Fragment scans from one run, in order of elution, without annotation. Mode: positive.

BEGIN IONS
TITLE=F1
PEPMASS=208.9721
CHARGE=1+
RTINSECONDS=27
208.972 999
122.923 125
40.960 235
END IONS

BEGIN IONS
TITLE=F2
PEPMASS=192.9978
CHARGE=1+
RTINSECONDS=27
187.255 189
140.340 756
40.961 999
END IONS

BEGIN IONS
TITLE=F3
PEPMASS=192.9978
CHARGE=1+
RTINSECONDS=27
116.460 70
86.030 210
70.022 70
69.983 999
END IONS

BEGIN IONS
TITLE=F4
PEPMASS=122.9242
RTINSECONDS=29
85.019 168
84.995 999
END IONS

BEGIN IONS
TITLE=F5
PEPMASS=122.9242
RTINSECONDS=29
77.037 191
68.982 271
51.023 999
END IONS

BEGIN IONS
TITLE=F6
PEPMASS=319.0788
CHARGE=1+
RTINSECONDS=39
319.079 999
301.143 64
277.128 51
274.997 66
238.148 57
217.951 50
210.149 76
204.105 35
203.968 47
199.031 78
188.072 24
185.021 31
183.119 70
40.961 35
END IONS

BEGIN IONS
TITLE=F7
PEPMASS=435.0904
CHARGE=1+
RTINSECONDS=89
435.089 999
413.147 83
392.131 56
391.102 99
289.051 132
273.076 81
271.042 592
245.062 83
203.051 101
187.036 104
169.007 58
145.048 87
129.102 89
104.068 68
END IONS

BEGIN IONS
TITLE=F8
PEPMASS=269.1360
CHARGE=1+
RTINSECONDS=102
269.137 999
208.097 213
207.011 234
197.116 97
193.014 253
163.061 43
163.050 136
160.036 149
131.001 406
117.069 91
91.052 141
69.032 143
67.070 86
67.055 388
END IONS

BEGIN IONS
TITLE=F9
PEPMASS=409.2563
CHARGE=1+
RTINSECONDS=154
409.255 144
343.155 95
322.164 88
321.167 453
281.882 48
281.137 225
280.161 80
280.003 51
219.102 78
197.077 103
186.221 999
169.046 83
45.032 76
41.036 46
END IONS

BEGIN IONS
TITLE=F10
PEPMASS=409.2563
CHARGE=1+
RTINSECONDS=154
203.982 34
203.945 183
187.097 55
186.220 999
130.157 111
128.140 55
END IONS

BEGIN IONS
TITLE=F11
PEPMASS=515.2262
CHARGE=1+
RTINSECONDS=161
515.227 41
415.173 56
355.152 157
328.160 35
327.157 999
267.135 120
267.099 151
249.089 599
239.104 41
179.083 386
157.101 97
111.042 436
111.005 59
83.010 164
END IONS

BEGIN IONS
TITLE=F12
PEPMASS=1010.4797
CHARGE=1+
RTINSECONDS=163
518.244 282
517.240 701
516.228 199
515.226 116
415.172 135
356.156 82
355.151 279
328.159 269
327.156 999
267.135 92
267.099 140
249.088 215
179.083 191
111.041 190
END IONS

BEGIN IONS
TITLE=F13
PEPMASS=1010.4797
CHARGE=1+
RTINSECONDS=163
355.150 99
328.160 151
327.157 512
267.133 76
267.099 201
250.092 130
249.088 839
180.085 133
179.083 648
158.104 121
157.101 359
111.041 999
111.004 161
83.010 312
END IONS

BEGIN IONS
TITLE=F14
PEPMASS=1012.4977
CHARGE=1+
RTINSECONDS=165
355.151 92
328.161 205
327.157 464
267.135 82
267.099 166
250.092 310
249.089 862
180.086 222
179.083 673
158.104 88
157.101 283
111.041 999
111.005 105
83.010 401
END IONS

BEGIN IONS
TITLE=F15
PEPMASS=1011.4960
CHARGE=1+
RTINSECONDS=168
1011.492 200
518.244 39
517.241 999
355.152 40
327.157 143
END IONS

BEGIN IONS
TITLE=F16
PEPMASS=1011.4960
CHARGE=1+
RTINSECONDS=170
1011.489 258
518.244 65
517.325 31
517.240 999
355.149 37
327.156 193
249.087 36
END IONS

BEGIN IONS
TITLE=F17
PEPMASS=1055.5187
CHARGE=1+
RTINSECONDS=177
549.265 67
489.245 148
401.188 43
387.178 999
299.125 247
249.089 97
179.083 122
157.101 68
125.020 207
111.042 53
END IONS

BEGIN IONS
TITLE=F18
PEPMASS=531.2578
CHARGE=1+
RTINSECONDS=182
531.256 126
429.187 45
369.167 125
342.176 39
341.172 999
281.152 106
267.099 153
249.089 482
239.104 39
179.083 241
157.101 66
125.057 537
111.005 39
83.010 80
END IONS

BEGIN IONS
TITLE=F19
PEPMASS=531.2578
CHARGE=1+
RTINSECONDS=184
531.257 137
429.188 47
369.167 133
342.176 44
341.172 999
327.156 62
281.151 92
267.099 152
249.089 422
239.105 51
179.083 252
157.101 89
125.057 455
83.010 105
END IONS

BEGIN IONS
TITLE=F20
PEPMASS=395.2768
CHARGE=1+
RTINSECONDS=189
245.986 175
208.175 34
208.122 999
151.077 223
105.067 767
84.021 119
68.056 891
43.053 783
END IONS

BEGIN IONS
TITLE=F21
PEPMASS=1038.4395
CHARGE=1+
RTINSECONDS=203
1038.437 96
533.224 45
532.223 539
531.219 999
530.207 428
529.204 537
END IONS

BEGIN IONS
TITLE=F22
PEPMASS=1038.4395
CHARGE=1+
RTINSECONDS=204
532.222 337
531.219 811
530.205 265
529.203 172
432.170 84
431.168 207
430.155 112
429.152 272
292.124 50
291.122 423
196.101 91
195.099 999
193.083 632
83.049 476
END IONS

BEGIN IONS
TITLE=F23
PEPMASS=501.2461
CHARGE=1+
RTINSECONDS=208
413.362 186
386.408 268
316.817 39
248.013 188
183.117 716
173.097 999
159.009 469
155.085 380
138.176 39
138.124 688
129.005 436
58.959 153
END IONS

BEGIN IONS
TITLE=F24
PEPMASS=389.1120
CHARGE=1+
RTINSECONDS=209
355.071 117
297.082 243
281.051 396
224.064 74
223.138 43
223.064 999
207.032 135
149.045 423
END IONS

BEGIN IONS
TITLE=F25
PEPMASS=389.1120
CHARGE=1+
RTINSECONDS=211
355.069 127
297.082 252
282.052 61
281.051 408
224.065 66
223.137 34
223.064 999
207.032 146
167.055 54
149.045 475
END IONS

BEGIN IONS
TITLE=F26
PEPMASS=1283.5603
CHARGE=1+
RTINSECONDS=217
939.939 81
662.262 58
661.261 999
601.236 138
485.156 91
155.041 97
END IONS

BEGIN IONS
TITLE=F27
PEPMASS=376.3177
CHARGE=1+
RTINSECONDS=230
149.122 559
131.128 39
131.084 708
91.104 30
91.073 165
91.055 999
55.055 957
END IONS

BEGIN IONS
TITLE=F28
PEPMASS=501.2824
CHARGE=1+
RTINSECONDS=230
501.283 535
358.170 52
357.166 999
269.114 90
251.104 627
END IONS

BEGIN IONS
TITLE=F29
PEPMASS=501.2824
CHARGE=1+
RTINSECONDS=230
498.669 96
479.829 59
303.135 75
251.102 105
240.116 160
187.936 59
187.107 95
183.116 999
168.094 87
167.072 412
159.114 125
156.094 318
145.102 372
143.085 278
END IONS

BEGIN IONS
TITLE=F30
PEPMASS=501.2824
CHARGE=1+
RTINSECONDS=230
501.283 568
358.170 36
357.261 34
357.168 999
269.113 130
251.104 679
END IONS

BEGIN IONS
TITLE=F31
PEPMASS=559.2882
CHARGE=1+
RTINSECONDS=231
559.288 134
415.173 100
355.153 153
328.160 75
327.157 999
267.136 101
267.099 99
249.088 482
239.102 90
179.083 326
157.100 62
111.041 445
83.010 164
END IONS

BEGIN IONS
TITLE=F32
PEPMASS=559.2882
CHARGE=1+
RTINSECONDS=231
355.154 68
328.157 31
327.155 134
267.133 46
267.099 129
249.089 999
179.083 537
158.106 31
157.100 444
111.041 470
111.004 79
83.010 232
END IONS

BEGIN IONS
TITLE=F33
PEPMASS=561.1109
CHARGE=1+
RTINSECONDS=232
561.107 999
559.000 131
551.079 75
364.898 45
364.839 425
342.858 368
250.215 205
182.142 81
171.114 158
158.129 93
158.104 793
157.123 78
157.100 423
68.939 202
END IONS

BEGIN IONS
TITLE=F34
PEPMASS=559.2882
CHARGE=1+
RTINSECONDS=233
249.087 85
173.094 42
171.114 77
158.104 163
157.152 35
157.101 999
142.077 179
111.041 206
83.009 140
END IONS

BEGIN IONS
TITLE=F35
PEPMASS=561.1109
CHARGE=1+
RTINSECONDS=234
561.106 999
457.278 159
455.182 504
325.163 396
296.186 460
284.199 155
205.086 286
159.105 563
157.102 703
139.075 764
117.066 269
73.044 401
55.075 79
55.053 924
END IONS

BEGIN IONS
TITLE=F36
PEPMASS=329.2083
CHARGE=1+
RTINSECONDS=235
329.211 999
227.108 115
165.071 153
82.995 39
75.052 47
75.042 322
71.070 40
71.048 326
END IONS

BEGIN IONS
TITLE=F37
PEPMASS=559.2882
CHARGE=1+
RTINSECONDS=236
374.086 112
358.065 289
333.082 121
282.047 113
269.992 95
249.087 999
239.106 192
226.042 100
207.033 91
179.081 174
157.105 307
111.042 428
83.048 219
73.046 187
END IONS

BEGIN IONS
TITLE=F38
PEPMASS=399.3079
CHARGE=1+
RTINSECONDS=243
383.324 104
107.016 50
107.005 33
106.965 622
95.082 999
58.026 262
45.032 822
40.999 337
END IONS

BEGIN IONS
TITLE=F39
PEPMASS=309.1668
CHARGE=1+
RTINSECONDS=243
309.165 999
254.945 23
254.906 30
254.864 328
57.072 23
57.033 322
END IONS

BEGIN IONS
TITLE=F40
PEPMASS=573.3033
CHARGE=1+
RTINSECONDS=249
573.300 292
415.173 96
355.152 115
341.173 103
328.158 53
327.157 999
267.135 168
267.099 85
249.088 370
239.101 75
179.083 258
157.100 81
111.041 341
83.009 68
END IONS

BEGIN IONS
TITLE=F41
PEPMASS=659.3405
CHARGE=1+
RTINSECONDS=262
659.341 999
415.175 83
355.151 151
327.223 23
327.157 763
267.155 149
267.134 94
267.099 142
249.089 175
179.082 113
111.042 42
111.003 26
83.009 53
END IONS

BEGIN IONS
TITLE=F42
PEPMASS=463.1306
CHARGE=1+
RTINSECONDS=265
355.070 225
341.018 62
297.082 39
282.052 42
281.051 999
266.999 125
224.063 33
223.063 726
207.032 286
149.045 159
73.046 152
END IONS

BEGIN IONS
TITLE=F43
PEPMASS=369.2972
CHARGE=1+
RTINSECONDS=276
207.901 559
136.115 42
85.030 34
85.004 86
84.959 999
69.060 39
69.042 194
69.032 614
57.032 784
END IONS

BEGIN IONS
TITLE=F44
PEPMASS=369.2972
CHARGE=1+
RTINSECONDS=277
217.082 81
217.037 999
178.996 589
173.081 143
173.052 868
170.789 38
152.941 203
END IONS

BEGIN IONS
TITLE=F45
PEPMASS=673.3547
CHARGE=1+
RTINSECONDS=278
673.354 999
606.851 65
575.503 76
429.187 74
369.168 53
355.149 144
341.174 174
327.157 333
281.170 81
281.148 69
267.099 126
249.086 101
179.083 135
83.009 86
END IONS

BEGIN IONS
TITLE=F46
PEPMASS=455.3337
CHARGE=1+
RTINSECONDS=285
327.092 107
89.058 999
48.830 515
48.824 927
42.182 89
42.169 623
END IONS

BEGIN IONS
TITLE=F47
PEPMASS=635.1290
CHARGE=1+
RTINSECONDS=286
635.130 999
631.767 49
617.128 46
575.512 181
530.182 111
354.076 149
333.107 213
249.770 192
208.029 72
207.031 238
192.956 88
111.904 52
97.062 63
81.069 300
END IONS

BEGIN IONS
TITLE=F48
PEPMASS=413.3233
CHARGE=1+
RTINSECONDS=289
257.031 293
171.173 523
164.064 400
156.920 999
END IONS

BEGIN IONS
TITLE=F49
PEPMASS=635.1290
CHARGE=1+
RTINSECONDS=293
635.127 999
631.576 16
601.213 54
559.318 8
559.269 68
515.728 35
469.073 36
466.270 6
466.234 60
414.325 58
369.289 74
315.190 34
109.100 44
104.105 29
END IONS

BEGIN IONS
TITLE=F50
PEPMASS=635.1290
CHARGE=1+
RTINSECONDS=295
635.129 999
631.394 22
619.150 91
617.169 24
617.114 158
547.286 77
435.818 41
224.066 43
170.116 6
170.056 129
END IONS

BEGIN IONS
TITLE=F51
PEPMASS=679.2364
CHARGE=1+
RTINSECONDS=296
629.200 200
594.241 177
589.201 201
483.164 205
482.170 581
465.195 259
451.144 430
450.142 999
449.135 222
422.147 216
369.121 199
189.160 170
83.049 555
57.071 264
END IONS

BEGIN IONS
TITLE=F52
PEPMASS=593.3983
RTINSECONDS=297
565.281 36
564.237 44
534.258 136
533.255 999
505.224 138
492.252 38
461.233 146
460.226 157
459.219 32
447.219 69
446.210 36
445.203 36
433.239 42
431.188 51
END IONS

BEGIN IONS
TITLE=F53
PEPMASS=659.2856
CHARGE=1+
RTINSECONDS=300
659.284 999
656.531 25
656.455 245
593.337 115
551.412 163
548.244 95
517.334 315
494.167 247
464.348 38
396.137 60
305.075 134
297.242 214
62.981 639
45.033 198
END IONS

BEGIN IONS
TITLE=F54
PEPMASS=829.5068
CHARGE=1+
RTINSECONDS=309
829.506 999
811.501 97
783.467 165
760.438 13
759.457 24
755.462 20
743.431 119
742.463 30
741.456 68
703.405 37
702.432 66
701.425 23
375.211 22
233.117 18
END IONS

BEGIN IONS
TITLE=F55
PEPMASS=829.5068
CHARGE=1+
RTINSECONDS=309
829.509 345
811.489 215
784.470 107
783.464 999
744.439 147
743.432 788
703.402 728
701.421 224
647.374 108
551.280 148
533.273 161
519.295 565
505.237 120
315.108 131
END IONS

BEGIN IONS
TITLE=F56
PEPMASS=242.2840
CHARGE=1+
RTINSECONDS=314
71.085 428
57.069 611
43.054 999
41.038 509
END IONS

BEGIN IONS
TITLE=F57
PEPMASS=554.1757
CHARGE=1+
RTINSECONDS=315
371.101 409
356.072 121
355.163 32
355.070 999
341.016 43
297.084 97
281.051 241
266.999 135
223.064 509
207.032 41
73.047 87
END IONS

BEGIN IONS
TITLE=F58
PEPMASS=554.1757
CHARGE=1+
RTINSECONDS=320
372.102 86
371.102 999
355.069 157
297.082 70
281.051 32
223.063 156
END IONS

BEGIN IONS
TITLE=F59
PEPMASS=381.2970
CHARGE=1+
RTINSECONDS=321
197.310 300
139.249 37
133.886 97
120.146 35
120.081 999
70.673 42
END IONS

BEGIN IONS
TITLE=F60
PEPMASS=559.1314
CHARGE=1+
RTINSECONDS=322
557.063 114
324.229 269
323.224 999
284.049 411
271.069 41
271.003 749
241.974 51
224.053 447
211.038 421
112.077 55
112.028 804
95.134 203
43.054 99
END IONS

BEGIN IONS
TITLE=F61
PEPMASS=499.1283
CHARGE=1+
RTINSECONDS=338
487.384 64
411.215 101
373.694 72
333.202 60
264.867 45
226.099 116
226.065 773
184.887 76
166.062 445
118.145 81
118.087 999
87.042 219
60.050 309
45.032 567
END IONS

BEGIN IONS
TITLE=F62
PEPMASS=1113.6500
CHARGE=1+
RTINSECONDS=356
1113.648 450
630.276 82
629.274 999
507.367 103
END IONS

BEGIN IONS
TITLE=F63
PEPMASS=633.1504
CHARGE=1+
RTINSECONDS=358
633.150 999
630.249 13
355.066 16
344.014 14
271.996 16
270.996 24
268.999 37
225.058 37
221.083 19
150.066 20
98.009 25
75.043 27
74.046 69
73.046 56
END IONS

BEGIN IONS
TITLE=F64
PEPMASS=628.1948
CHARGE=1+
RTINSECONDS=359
445.120 111
429.089 208
372.102 30
371.102 790
356.071 67
355.070 999
341.018 133
297.083 87
281.052 161
266.999 59
223.064 312
73.046 87
END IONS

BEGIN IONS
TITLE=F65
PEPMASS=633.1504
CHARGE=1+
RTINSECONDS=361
633.150 999
358.073 17
343.016 28
283.048 14
269.997 15
268.995 34
226.059 14
223.061 24
211.021 20
210.030 21
75.042 32
74.049 26
73.046 69
45.015 24
END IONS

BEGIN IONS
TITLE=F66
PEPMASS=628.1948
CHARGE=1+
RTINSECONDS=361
445.120 134
429.089 222
372.103 53
371.101 698
356.072 77
355.162 34
355.070 999
341.018 98
297.082 110
281.051 161
266.999 93
223.064 341
73.047 59
END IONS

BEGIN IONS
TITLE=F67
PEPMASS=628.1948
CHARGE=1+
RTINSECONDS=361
355.070 265
341.018 226
324.987 62
281.051 609
268.002 63
266.999 763
223.063 307
207.032 416
149.044 57
147.065 135
73.089 33
73.046 999
END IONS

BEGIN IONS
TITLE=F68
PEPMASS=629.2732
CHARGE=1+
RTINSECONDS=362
629.274 467
356.069 183
355.072 223
282.051 458
281.050 758
267.999 621
266.999 488
224.064 332
223.081 163
223.063 221
208.032 299
207.029 235
74.048 257
73.046 999
END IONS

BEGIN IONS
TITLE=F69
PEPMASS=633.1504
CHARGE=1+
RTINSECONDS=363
633.152 999
587.392 43
583.377 37
583.351 85
549.968 34
495.332 75
467.413 68
270.988 254
269.000 122
185.930 17
185.889 228
121.154 22
121.101 324
73.879 75
END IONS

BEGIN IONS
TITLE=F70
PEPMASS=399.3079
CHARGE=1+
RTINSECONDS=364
399.306 872
189.232 52
189.164 777
160.167 45
160.119 999
143.117 122
133.952 80
105.067 215
END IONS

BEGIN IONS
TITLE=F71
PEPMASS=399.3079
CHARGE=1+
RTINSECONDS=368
399.305 999
353.294 38
353.224 190
END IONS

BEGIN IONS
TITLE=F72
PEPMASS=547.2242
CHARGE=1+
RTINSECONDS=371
480.003 94
432.955 162
382.183 146
381.175 730
371.099 520
355.067 298
324.100 158
307.158 968
297.084 125
281.051 80
253.019 173
234.142 83
233.137 163
223.063 999
END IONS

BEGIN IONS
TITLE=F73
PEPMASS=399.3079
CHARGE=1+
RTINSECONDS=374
399.310 622
298.567 454
217.407 369
93.069 999
85.861 99
60.217 56
60.208 155
54.107 109
END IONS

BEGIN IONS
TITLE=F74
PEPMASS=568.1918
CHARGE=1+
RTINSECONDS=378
568.190 164
520.141 103
519.140 708
503.108 498
445.123 118
372.096 71
371.100 999
355.069 130
297.083 48
281.052 235
237.079 329
224.059 37
223.064 141
147.063 45
END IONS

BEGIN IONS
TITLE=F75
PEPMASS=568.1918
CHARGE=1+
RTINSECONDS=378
503.106 188
429.087 128
415.036 130
372.098 143
371.101 561
355.069 891
341.019 90
297.086 132
282.054 137
281.052 999
266.998 138
237.080 666
223.064 155
73.047 287
END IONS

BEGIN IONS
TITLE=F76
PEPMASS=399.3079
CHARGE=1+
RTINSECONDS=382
217.104 999
96.849 66
73.318 142
END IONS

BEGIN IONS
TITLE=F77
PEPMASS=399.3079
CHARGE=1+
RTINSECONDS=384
399.309 965
299.238 132
100.112 65
100.083 999
60.044 470
END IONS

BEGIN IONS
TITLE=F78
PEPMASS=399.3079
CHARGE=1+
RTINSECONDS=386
175.594 804
121.424 534
80.980 65
80.948 999
END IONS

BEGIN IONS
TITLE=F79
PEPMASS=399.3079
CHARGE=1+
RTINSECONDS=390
399.310 543
241.000 139
158.868 109
67.059 67
67.044 46
67.016 970
43.054 999
END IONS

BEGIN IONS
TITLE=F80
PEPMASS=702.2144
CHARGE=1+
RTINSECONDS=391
445.119 531
430.090 75
429.088 812
372.102 83
371.101 915
356.069 78
355.070 999
341.018 372
297.082 218
281.050 241
266.998 78
223.063 320
149.045 60
73.046 52
END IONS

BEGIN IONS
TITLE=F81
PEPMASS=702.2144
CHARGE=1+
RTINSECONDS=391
356.072 101
355.069 681
342.019 44
341.018 743
297.079 32
281.051 999
266.999 811
250.965 32
223.063 495
221.084 37
207.032 270
149.045 98
147.065 191
73.047 939
END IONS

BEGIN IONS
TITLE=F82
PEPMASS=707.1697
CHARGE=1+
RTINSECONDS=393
707.168 999
704.850 15
704.355 10
703.668 16
703.597 33
703.423 23
702.796 9
346.021 27
341.073 6
341.018 56
268.994 22
268.003 13
149.063 42
73.049 57
END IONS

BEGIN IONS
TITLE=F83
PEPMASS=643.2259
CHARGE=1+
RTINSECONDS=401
643.224 999
536.855 50
388.347 22
387.210 23
385.011 20
332.033 108
331.324 39
229.035 60
196.013 125
175.145 89
155.005 27
93.069 36
73.034 25
73.024 96
END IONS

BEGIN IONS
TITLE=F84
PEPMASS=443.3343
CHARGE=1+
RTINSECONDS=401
443.337 999
132.968 57
END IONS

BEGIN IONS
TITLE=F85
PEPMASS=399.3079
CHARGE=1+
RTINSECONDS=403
58.652 170
43.107 32
43.074 64
43.053 999
END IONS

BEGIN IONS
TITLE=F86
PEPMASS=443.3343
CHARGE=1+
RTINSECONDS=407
443.333 999
261.130 118
END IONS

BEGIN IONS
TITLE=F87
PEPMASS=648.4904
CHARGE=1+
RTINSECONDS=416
648.487 999
631.481 199
630.479 652
560.400 556
559.400 56
536.398 82
519.398 311
518.392 184
508.371 116
478.360 67
395.272 178
335.259 112
198.050 114
79.015 125
END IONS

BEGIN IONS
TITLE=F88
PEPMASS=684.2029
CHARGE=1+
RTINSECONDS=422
429.085 45
400.983 64
355.069 226
341.018 999
324.983 44
281.050 108
266.999 264
223.064 36
221.083 170
207.033 400
191.001 44
149.044 40
147.066 365
73.047 863
END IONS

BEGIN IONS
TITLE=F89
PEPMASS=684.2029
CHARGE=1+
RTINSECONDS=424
429.090 82
400.986 90
384.952 32
355.068 116
341.017 999
324.984 50
281.049 147
266.998 289
221.083 303
207.032 278
147.066 417
73.071 50
73.047 682
58.023 38
END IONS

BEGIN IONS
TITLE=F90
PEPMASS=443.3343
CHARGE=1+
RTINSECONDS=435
443.338 999
440.810 74
440.772 300
261.131 365
217.175 45
217.102 748
END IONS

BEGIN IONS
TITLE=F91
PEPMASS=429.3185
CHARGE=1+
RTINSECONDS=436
429.316 999
270.783 41
END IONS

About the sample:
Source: Thapsia garganica
Preparation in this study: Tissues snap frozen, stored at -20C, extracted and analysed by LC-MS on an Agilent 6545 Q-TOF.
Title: Thapsia Chemical Defense
